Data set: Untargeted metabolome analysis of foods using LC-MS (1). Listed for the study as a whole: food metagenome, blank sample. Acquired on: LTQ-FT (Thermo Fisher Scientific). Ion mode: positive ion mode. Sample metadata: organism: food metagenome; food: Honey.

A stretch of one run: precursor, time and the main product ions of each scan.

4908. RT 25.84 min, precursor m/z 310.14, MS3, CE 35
(120.0715,4)
(166.0819,15)
(178.0095,7)
(264.1338,21)
(282.1228,14)
(292.1382,100)

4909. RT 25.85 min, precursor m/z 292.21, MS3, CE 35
(84.0285,26)
(120.0856,6)
(181.1321,28)
(192.2591,16)
(216.2541,32)
(232.0718,12)
(244.3161,80)
(246.0143,100)
(264.4708,34)

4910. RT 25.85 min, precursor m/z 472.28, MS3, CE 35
(292.2263,54)
(310.2261,100)
(406.3380,19)
(426.2009,4)
(436.2621,9)
(454.2352,50)

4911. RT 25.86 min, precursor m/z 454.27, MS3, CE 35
(292.3474,6)
(310.1314,8)
(388.2461,17)
(406.2124,69)
(436.2718,100)

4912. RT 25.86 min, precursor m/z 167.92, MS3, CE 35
(110.0229,100)
(122.1177,16)
(126.0241,60)
(126.9696,26)
(137.8776,12)
(150.0251,62)

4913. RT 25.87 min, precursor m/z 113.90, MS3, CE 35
(94.1939,12)
(95.9587,100)

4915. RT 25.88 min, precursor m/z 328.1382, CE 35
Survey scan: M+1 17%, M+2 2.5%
(310.1699,100)

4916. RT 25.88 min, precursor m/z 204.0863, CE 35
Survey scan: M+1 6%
(95.9505,13)
(113.9939,49)
(126.0283,26)
(138.0307,28)
(144.0188,12)
(149.9857,9)
(156.0401,21)
(168.0049,100)
(185.9508,40)

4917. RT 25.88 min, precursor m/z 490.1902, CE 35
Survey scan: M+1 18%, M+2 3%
(165.9377,5)
(454.1939,7)
(472.2275,100)

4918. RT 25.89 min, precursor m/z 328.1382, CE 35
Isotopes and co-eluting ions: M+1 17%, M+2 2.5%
(310.1924,7)
(312.2369,100)

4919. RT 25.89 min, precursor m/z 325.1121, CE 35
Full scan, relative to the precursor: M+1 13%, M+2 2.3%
(97.9566,8)
(162.8251,8)
(169.8208,7)
(208.1013,8)
(213.2545,10)
(215.1149,10)
(236.0347,11)
(239.1831,5)
(260.1482,9)
(266.0678,6)
(269.2281,40)
(271.9032,6)
(280.2014,15)
(290.0297,100)
(298.0605,5)
(308.2315,33)
(316.8390,8)

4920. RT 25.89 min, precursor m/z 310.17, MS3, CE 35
(120.0505,5)
(166.0930,17)
(178.0393,5)
(264.1274,24)
(282.0661,18)
(292.1640,100)
